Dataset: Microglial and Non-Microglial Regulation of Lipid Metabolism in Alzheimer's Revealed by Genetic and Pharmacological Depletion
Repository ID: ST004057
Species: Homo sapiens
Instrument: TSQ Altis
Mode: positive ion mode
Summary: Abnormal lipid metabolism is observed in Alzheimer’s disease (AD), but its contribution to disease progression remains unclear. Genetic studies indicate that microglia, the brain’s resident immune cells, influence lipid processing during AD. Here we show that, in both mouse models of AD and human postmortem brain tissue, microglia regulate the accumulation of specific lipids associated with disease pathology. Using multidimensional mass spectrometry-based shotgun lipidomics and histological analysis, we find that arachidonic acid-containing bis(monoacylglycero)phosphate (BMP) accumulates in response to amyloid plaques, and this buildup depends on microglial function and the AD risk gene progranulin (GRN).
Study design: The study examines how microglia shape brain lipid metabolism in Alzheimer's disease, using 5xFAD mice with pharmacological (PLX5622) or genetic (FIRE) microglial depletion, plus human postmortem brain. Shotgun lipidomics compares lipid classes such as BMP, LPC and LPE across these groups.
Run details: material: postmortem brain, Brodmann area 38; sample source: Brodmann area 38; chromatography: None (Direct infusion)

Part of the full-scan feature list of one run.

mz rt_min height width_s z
642.4 0.08 2.2e5 5 -
827.0 0.12 1.7e5 6 -
526.0 0.13 2.5e5 11 -
872.1 0.15 2.2e5 4 -
597.5 0.15 1.9e5 10 -
540.2 0.15 1.8e5 11 -
866.1 0.15 1.6e5 8 -
637.7 0.18 2.4e5 7 -
615.9 0.18 2.4e5 11 -
890.7 0.18 2.3e5 11 -
507.0 0.18 2.1e5 9 -
902.0 0.18 2.0e5 8 -
963.1 0.20 2.4e5 7 -
518.8 0.22 2.6e5 7 -
883.0 0.22 1.8e5 14 -
974.1 0.23 2.2e5 10 -
994.1 0.23 1.8e5 11 -
557.7 0.23 1.6e5 10 -
995.6 0.23 1.5e5 7 -
959.7 0.25 2.6e5 15 -
512.9 0.25 2.4e5 6 -
549.9 0.25 2.3e5 8 -
937.6 0.25 2.2e5 6 -
985.0 0.25 2.0e5 15 -
563.7 0.25 1.7e5 6 -
580.6 0.27 2.5e5 7 -
925.2 0.27 2.1e5 14 -
634.7 0.27 1.9e5 7 -
931.2 0.28 2.6e5 14 -
943.3 0.28 2.5e5 12 -
905.7 0.28 2.5e5 13 -
876.1 0.28 2.4e5 20 -
559.8 0.28 2.4e5 6 -
706.9 0.28 2.3e5 8 -
607.9 0.28 2.1e5 7 -
534.3 0.30 2.5e5 32 -
649.4 0.30 2.5e5 14 -
528.5 0.30 2.5e5 9 -
665.0 0.30 2.5e5 9 -
963.6 0.30 2.4e5 17 -
998.3 0.30 2.2e5 17 -
560.9 0.30 2.1e5 11 -
671.1 0.32 2.6e5 17 -
940.9 0.32 2.5e5 12 -
910.0 0.32 2.3e5 10 -
954.1 0.32 2.3e5 13 1
866.9 0.33 2.3e5 12 -
987.3 0.35 2.4e5 19 -
672.3 0.35 2.3e5 19 -
965.0 0.35 2.1e5 15 -
976.3 0.35 1.8e5 8 -
570.8 0.37 2.7e5 28 -
841.9 0.37 2.6e5 13 -
677.9 0.37 2.6e5 16 -
615.0 0.37 2.6e5 24 -
971.2 0.37 2.3e5 25 -
873.0 0.37 2.2e5 12 -
953.2 0.37 2.2e5 10 -
950.7 0.37 2.2e5 19 -
583.8 0.37 1.9e5 17 -
624.6 0.38 2.5e5 11 -
964.5 0.38 2.5e5 20 -
974.5 0.38 2.4e5 8 -
980.1 0.38 2.3e5 10 -
880.1 0.38 2.3e5 8 -
551.6 0.38 2.3e5 20 -
903.4 0.40 2.6e5 12 -
931.6 0.40 2.6e5 9 -
990.8 0.40 2.5e5 16 -
922.1 0.40 2.4e5 18 -
598.1 0.40 2.1e5 13 -
937.2 0.40 2.0e5 7 -
611.0 0.42 2.6e5 13 -
951.5 0.42 2.5e5 12 -
867.3 0.42 2.4e5 22 -
935.2 0.42 2.2e5 11 -
627.9 0.42 2.1e5 7 -
543.0 0.42 2.0e5 8 -
961.2 0.43 2.6e5 36 -
538.9 0.43 2.6e5 25 -
588.2 0.43 1.6e5 5 -
911.8 0.45 2.6e5 18 -
968.3 0.45 2.6e5 20 -
992.9 0.45 2.2e5 22 -
589.9 0.45 2.2e5 8 -
619.7 0.47 2.5e5 12 -
870.2 0.47 2.5e5 13 -
555.1 0.47 2.2e5 26 -
639.9 0.47 2.0e5 6 -
889.8 0.48 2.5e5 7 -
986.9 0.48 2.3e5 17 -
972.2 0.48 2.1e5 7 1
558.3 0.50 2.6e5 32 -
646.2 0.50 2.5e5 7 -
952.8 0.50 2.4e5 26 -
604.5 0.52 2.6e5 30 -
599.4 0.52 2.5e5 24 -
994.0 0.52 2.5e5 283 -
556.9 0.52 2.5e5 50 -
938.1 0.52 2.3e5 8 -
968.8 0.52 1.9e5 5 -
951.0 0.53 2.6e5 16 -
956.2 0.53 2.5e5 10 -
576.8 0.53 2.2e5 10 -
919.3 0.53 2.2e5 18 -
982.3 0.53 2.2e5 10 -
899.0 0.55 2.7e5 10 -
857.2 0.55 2.4e5 20 -
654.9 0.55 2.4e5 18 -
602.6 0.55 2.3e5 20 -
936.7 0.55 2.3e5 31 -
574.5 0.57 2.5e5 7 -
590.3 0.57 2.5e5 28 -
566.5 0.57 2.5e5 10 -
557.8 0.57 2.3e5 14 -
591.0 0.57 2.3e5 19 -
521.9 0.57 1.9e5 9 -
585.9 0.57 1.8e5 11 -
989.6 0.58 2.5e5 10 -
954.0 0.58 2.4e5 8 -
952.4 0.58 2.3e5 5 -
889.1 0.60 2.4e5 43 -
608.3 0.60 2.4e5 39 -
938.9 0.60 2.3e5 286 -
959.6 0.60 2.0e5 7 -
542.4 0.60 1.8e5 12 -
537.0 0.62 2.4e5 13 -
610.5 0.62 2.1e5 7 -
534.1 0.62 2.1e5 21 -
562.7 0.62 2.0e5 10 -
601.7 0.62 1.8e5 6 -
522.4 0.62 1.7e5 6 -
588.2 0.63 2.6e5 23 -
552.4 0.63 1.9e5 20 -
884.9 0.63 1.9e5 5 -
540.1 0.63 1.7e5 19 -
504.2 0.63 1.4e5 11 -
589.1 0.65 2.6e5 11 -
582.5 0.65 2.4e5 27 -
718.2 0.65 2.4e5 6 -
956.5 0.65 2.3e5 4 -
925.2 0.65 2.3e5 11 -
678.8 0.65 2.0e5 8 -
527.9 0.65 1.5e5 8 -
937.8 0.67 2.6e5 291 -
901.1 0.67 2.4e5 10 -
591.8 0.67 2.3e5 4 -
578.5 0.67 2.2e5 16 -
506.9 0.68 2.7e5 14 -
966.7 0.68 2.6e5 22 -
568.4 0.68 2.6e5 20 -
990.1 0.68 2.4e5 35 -
921.0 0.68 2.3e5 287 -
546.4 0.68 2.1e5 12 -
580.9 0.68 1.7e5 5 -
951.5 0.70 2.7e5 10 1
978.3 0.70 2.5e5 271 -
582.8 0.70 2.5e5 15 -
656.0 0.70 2.5e5 19 -
995.0 0.70 2.4e5 267 -
686.7 0.70 2.2e5 5 -
992.9 0.70 2.1e5 10 -
518.2 0.70 1.9e5 23 -
955.7 0.72 2.6e5 11 -
640.6 0.72 2.6e5 10 -
981.9 0.72 2.5e5 289 -
664.1 0.72 2.5e5 10 -
937.1 0.72 2.5e5 274 -
980.6 0.72 2.4e5 5 -
507.2 0.72 2.2e5 20 -
553.8 0.72 2.0e5 6 -
954.4 0.72 1.7e5 9 -
552.0 0.73 1.9e5 21 -
851.0 0.75 2.4e5 11 -
997.0 0.75 2.4e5 8 -
542.1 0.75 2.4e5 21 -
964.1 0.77 2.6e5 8 1
918.1 0.77 2.5e5 7 -
992.1 0.77 2.5e5 17 -
544.8 0.77 2.2e5 10 -
952.7 0.78 2.6e5 274 -
898.0 0.78 2.3e5 279 -
546.1 0.78 2.3e5 9 -
608.3 0.78 2.2e5 8 -
995.7 0.80 2.6e5 259 -
662.3 0.80 2.5e5 13 -
970.9 0.80 2.4e5 285 -
987.7 0.80 2.4e5 11 -
521.2 0.80 2.3e5 30 -
908.8 0.82 2.6e5 20 -
598.2 0.82 2.5e5 29 -
906.0 0.82 2.5e5 290 -
569.9 0.82 2.4e5 13 -
515.2 0.82 2.3e5 23 -
966.4 0.83 2.6e5 268 -
926.6 0.83 2.6e5 297 -
921.9 0.83 2.6e5 8 -
982.5 0.83 2.5e5 310 -
563.7 0.83 2.1e5 14 -
537.6 0.85 2.6e5 13 -
